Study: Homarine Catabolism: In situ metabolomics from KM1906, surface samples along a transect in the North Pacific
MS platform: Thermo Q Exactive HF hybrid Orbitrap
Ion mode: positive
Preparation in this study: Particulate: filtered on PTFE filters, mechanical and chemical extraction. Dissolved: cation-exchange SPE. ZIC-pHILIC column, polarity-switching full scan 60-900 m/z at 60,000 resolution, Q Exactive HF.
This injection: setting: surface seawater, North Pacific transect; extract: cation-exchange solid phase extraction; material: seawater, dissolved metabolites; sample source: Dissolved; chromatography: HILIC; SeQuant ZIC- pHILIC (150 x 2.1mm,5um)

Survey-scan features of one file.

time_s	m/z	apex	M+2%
367	312.229	1.8e4	-
367	115.076	1.8e4	-
368	175.140	2.7e4	-
368	164.045	2.0e4	-
368	160.133	1.6e4	-
370	425.267	2.2e4	-
370	227.212	1.5e4	-
371	225.135	2.3e4	-
371	262.238	1.6e4	-
372	126.055	4.6e4	-
372	352.047	1.8e4	-
374	140.959	4.8e4	-
374	219.048	1.8e4	-
374	200.968	1.6e4	-
374	199.054	1.5e4	-
375	106.066	1.5e4	-
376	287.952	3.4e4	-
376	170.154	1.5e4	-
377	394.353	1.8e4	-
377	136.076	1.5e4	-
378	65.027	1.6e4	-
379	240.142	7.0e4	-
379	148.112	2.2e4	-
379	251.223	2.0e4	-
379	127.112	1.5e4	-
379	164.971	1.5e4	-
380	151.097	2.1e4	-
380	156.102	2.1e4	-
383	213.114	1.6e4	-
384	89.060	1.9e4	-
384	174.185	1.5e4	-
384	126.128	1.5e4	-
385	225.033	2.8e4	-
385	188.092	1.5e4	-
386	126.055	3.1e4	-
386	198.185	2.2e4	-
386	189.149	2.1e4	-
386	141.983	2.0e4	-
386	184.038	1.7e4	-
386	258.279	1.6e4	-
387	178.107	1.8e4	-
387	396.395	1.7e4	-
389	137.046	7.0e4	-
389	148.039	2.7e4	-
389	126.075	2.3e4	-
391	133.097	2.2e4	-
391	104.037	1.9e4	-
391	330.264	1.8e4	-
391	117.066	1.6e4	-
392	212.165	1.8e4	-
392	217.061	1.6e4	-
392	213.160	1.5e4	-
392	190.050	8.3e4	-
392	230.248	6.2e4	-
392	211.108	4.7e4	-
392	382.877	2.0e4	-
392	166.975	1.9e4	-
392	432.239	1.7e4	-
393	216.159	1.6e4	-
393	278.203	1.5e4	-
394	193.134	2.6e4	-
394	126.055	1.9e4	-
394	316.285	1.8e4	-
395	188.032	2.5e4	-
395	302.305	1.6e4	-
395	122.071	1.6e4	-
396	141.066	2.6e4	-
396	230.175	1.8e4	-
396	556.843	1.6e4	-
396	366.373	1.5e4	-
397	315.301	4.6e4	-
397	371.327	1.8e4	-
398	142.086	1.9e4	-
399	84.081	1.8e4	-
400	80.948	1.8e4	-
400	262.238	1.6e4	-
400	82.066	1.5e4	-
401	214.984	1.9e4	-
401	190.964	1.8e4	-
402	226.211	2.0e4	-
402	85.051	1.7e4	-
402	394.353	1.5e4	-
403	127.075	1.7e4	-
403	114.055	1.7e4	-
403	205.061	1.6e4	-
403	234.134	1.5e4	-
404	171.088	1.9e4	-
405	314.147	2.5e4	-
405	284.295	1.5e4	-
406	98.091	2.9e4	-
406	180.066	1.9e4	-
406	213.114	1.6e4	-
406	136.076	1.6e4	-
406	128.071	1.5e4	-
407	185.154	1.7e4	-
407	438.379	1.7e4	-
407	137.107	1.6e4	-
407	249.185	1.6e4	-
407	184.133	1.6e4	-
408	144.102	4.3e4	-
408	288.113	1.7e4	-
408	111.067	2.7e4	-
408	160.097	1.9e4	-
409	184.038	1.7e4	-
409	164.971	1.7e4	-
409	318.300	1.6e4	-
410	269.057	3.3e4	-
410	188.966	1.8e4	-
410	468.973	1.7e4	-
410	102.067	1.6e4	-
410	246.243	1.5e4	-
411	68.050	2.0e4	-
411	84.081	1.9e4	-
412	140.034	2.9e4	-
412	208.181	2.4e4	-
412	601.897	1.7e4	-
412	121.040	1.6e4	-
413	199.127	4.7e4	-
413	285.973	3.2e4	-
413	239.095	2.3e4	-
413	125.096	1.6e4	-
414	168.158	2.1e4	-
414	136.076	1.7e4	-
414	129.091	1.6e4	-
414	183.102	1.5e4	-
415	126.066	2.1e4	-
415	228.123	1.8e4	-
416	217.061	2.2e4	-
416	115.087	1.6e4	-
416	95.019	1.6e4	-
416	127.075	1.5e4	-
416	258.279	1.5e4	-
417	231.134	4.0e4	-
417	152.128	1.5e4	-
418	457.069	3.2e4	-
418	167.005	1.9e4	-
418	378.862	1.6e4	-
418	114.105	1.5e4	-
419	208.118	2.6e4	-
419	288.011	1.5e4	-
420	152.071	2.6e4	-
420	99.038	1.8e4	-
420	100.040	1.8e4	-
420	67.030	1.5e4	-
421	137.107	1.6e4	-
422	222.112	1.7e4	-
422	162.112	4.2e4	-
422	212.074	4.0e4	-
422	322.910	2.4e4	-
422	116.045	2.3e4	-
422	395.919	1.9e4	-
422	239.966	1.8e4	-
422	134.097	1.5e4	-
423	330.264	2.5e4	-
423	180.045	2.1e4	-
423	197.154	1.7e4	-
423	493.327	1.6e4	-
424	154.086	2.9e4	-
424	158.075	2.1e4	-
424	200.968	2.1e4	-
424	552.871	2.1e4	-
424	108.045	1.8e4	-
424	127.075	1.7e4	-
424	183.169	1.7e4	-
424	241.003	1.5e4	-
424	150.091	1.5e4	-
424	130.123	1.5e4	-
424	226.107	1.5e4	-
425	84.058	2.9e4	-
425	313.176	2.3e4	-
425	161.012	2.0e4	-
425	105.034	2.0e4	-
425	251.985	1.8e4	-
425	122.060	1.8e4	-
426	208.169	2.3e4	-
426	430.025	1.7e4	-
426	334.310	1.6e4	-
427	80.050	8.3e4	-
427	243.207	2.7e4	-
427	77.039	2.5e4	-
427	158.081	2.1e4	-
427	123.055	2.1e4	-
427	128.107	2.0e4	-
427	213.160	1.8e4	-
427	356.280	1.8e4	-
427	396.395	1.8e4	-
428	101.108	2.7e4	-
428	168.946	2.5e4	-
429	195.122	2.9e4	-
429	98.061	2.3e4	-
429	129.102	2.1e4	-
429	85.051	1.6e4	-
430	186.149	2.9e4	-
430	240.918	2.4e4	-
430	126.092	2.2e4	-
430	208.097	2.2e4	-
430	160.097	2.2e4	-
430	78.956	1.6e4	-
430	156.102	1.6e4	-
430	104.037	1.6e4	-
430	140.082	1.6e4	-
431	243.055	3.7e4	-
431	159.030	3.6e4	-
431	172.097	3.6e4	-
431	166.975	2.6e4	-
431	136.097	2.2e4	-
431	65.027	2.0e4	-
431	123.588	1.6e4	-
432	256.059	2.6e4	-
433	217.107	3.4e4	-
433	536.166	3.3e4	-
433	110.060	2.6e4	-
433	340.348	2.4e4	-
433	120.056	2.0e4	-
433	680.480	2.0e4	-
434	469.938	2.8e4	-
434	382.130	2.1e4	-
434	128.071	2.1e4	-
435	143.107	2.9e4	-
435	425.266	2.1e4	-
435	170.154	2.1e4	-
436	248.164	2.8e4	-
436	178.123	2.7e4	-
436	153.091	2.5e4	-
436	80.948	2.3e4	-
436	445.165	1.9e4	-
437	100.937	8.5e4	-
437	382.877	2.9e4	-
437	148.097	2.9e4	-
437	135.011	2.3e4	-
438	180.383	6.1e4	-
438	181.643	5.3e4	-
438	384.358	3.4e4	-
438	552.871	2.7e4	-
438	63.064	2.6e4	-
438	147.080	2.5e4	-
439	335.978	5.2e4	-
439	150.964	3.9e4	-
439	195.088	3.4e4	-
439	108.927	3.3e4	-
439	181.140	3.2e4	-
439	118.419	3.1e4	-
439	213.093	2.8e4	-
439	104.107	2.5e4	-
440	312.041	6.2e4	-
440	115.948	5.2e4	-
440	104.968	3.1e4	-
440	156.991	2.9e4	-
440	151.050	2.6e4	-
440	157.170	2.3e4	-
440	138.055	2.1e4	-
441	165.988	8.0e4	-
441	355.368	4.3e4	-
441	193.095	3.9e4	-
441	239.064	3.7e4	-
441	251.223	3.0e4	-
441	136.051	2.4e4	-
442	227.482	5.0e4	-
442	329.280	4.9e4	-
442	90.916	4.0e4	-
442	206.140	4.0e4	-
442	145.995	3.0e4	-
443	136.994	5.5e4	-
443	234.185	5.5e4	-
443	117.139	3.1e4	-
443	256.059	2.8e4	-
443	304.248	2.5e4	-
443	288.290	2.1e4	-
443	257.153	5.3e4	-
443	354.099	4.1e4	-
444	163.001	4.2e4	-
444	193.002	4.1e4	-
444	175.072	4.0e4	-
444	214.984	3.2e4	-
444	178.123	2.4e4	-
445	139.988	5.0e4	-
445	382.130	4.6e4	-
445	112.087	3.7e4	-
445	140.082	3.0e4	-
445	106.948	2.7e4	-
445	209.013	2.3e4	-
447	177.063	3.2e4	-
447	191.045	2.9e4	-
447	243.055	2.8e4	-
447	140.143	2.6e4	-
448	259.996	6.3e4	-
448	126.104	4.0e4	-
448	150.027	3.6e4	-
448	286.117	3.5e4	-
448	399.109	3.5e4	-
448	162.984	3.2e4	-
448	384.358	2.4e4	-
448	174.113	2.2e4	-
449	151.050	3.8e4	-
449	436.342	3.5e4	-
449	66.035	3.4e4	-
449	133.105	2.5e4	-
449	110.060	2.1e4	-
450	178.986	4.4e4	-
450	127.087	2.7e4	-
450	226.107	2.2e4	-
450	151.097	2.1e4	-
451	354.051	5.9e4	-
451	117.755	4.4e4	-
451	91.051	3.0e4	-
451	182.153	2.9e4	-
451	356.280	2.4e4	-
452	155.154	4.3e4	-
452	256.165	3.0e4	-
453	261.121	8.3e4	-
453	118.419	4.3e4	-
453	126.066	3.3e4	-
453	157.097	3.1e4	-
453	148.039	3.0e4	-
453	242.045	2.2e4	-
453	75.094	2.2e4	-
453	191.128	2.2e4	-
454	118.154	3.3e4	-
454	118.019	3.1e4	-
454	680.480	2.7e4	-
454	430.024	2.4e4	-
455	144.077	3.0e4	-
455	84.058	2.9e4	-
455	147.080	2.8e4	-
455	71.069	2.0e4	-
455	142.061	2.0e4	-
455	275.104	2.0e4	-
455	262.144	1.8e4	-
456	155.054	3.7e4	-
456	98.024	3.5e4	-
456	115.076	2.3e4	-
456	357.098	2.3e4	-
456	288.290	2.3e4	-
456	183.102	2.0e4	-
456	180.102	1.7e4	-
457	212.074	5.0e4	-
457	197.067	3.6e4	-
457	142.080	3.0e4	-
457	332.185	2.5e4	-
457	708.512	2.2e4	-
457	106.053	2.1e4	-
457	82.066	2.0e4	-
457	284.295	1.7e4	-
458	133.072	2.4e4	-
458	319.055	2.1e4	-
458	188.027	1.9e4	-
458	145.097	1.9e4	-
458	295.058	1.7e4	-
459	204.123	3.4e4	-
459	240.952	1.9e4	-
460	316.188	3.0e4	-
460	430.058	2.8e4	-
460	140.107	2.6e4	-
460	199.127	2.4e4	-
460	182.081	2.1e4	-
460	144.081	1.9e4	-
460	154.086	1.6e4	-
460	105.069	1.5e4	-
460	132.121	1.5e4	-
461	158.081	2.8e4	-
461	85.051	1.8e4	-
462	103.087	4.8e4	-
462	166.107	2.7e4	-
462	314.147	2.6e4	-
462	115.087	2.1e4	-
462	126.055	2.1e4	-
462	313.176	2.1e4	-
462	136.076	1.7e4	-
462	312.229	1.6e4	-
463	225.134	1.7e4	-
463	227.200	1.5e4	-
463	174.055	1.5e4	-
464	199.084	3.4e4	-
464	138.066	2.7e4	-
464	122.060	1.8e4	-
464	92.131	1.6e4	-
464	101.079	1.6e4	-
464	126.075	1.5e4	-
465	198.128	2.1e4	-
465	352.909	1.9e4	-
465	289.248	1.8e4	-
466	115.046	5.5e4	-
466	342.107	1.6e4	-
466	273.076	1.5e4	-
467	138.136	5.8e4	-
467	234.134	2.2e4	-
467	141.983	1.7e4	-
467	130.123	1.6e4	-
468	141.034	3.0e4	-
468	282.134	1.7e4	-
469	111.044	5.6e4	-
469	191.139	2.9e4	-
469	170.118	1.9e4	-
469	275.103	1.7e4	-
469	188.948	1.6e4	-
469	137.130	1.5e4	-
470	230.175	1.6e4	-
471	133.105	1.6e4	-
472	212.165	1.6e4	-
472	251.985	1.5e4	-
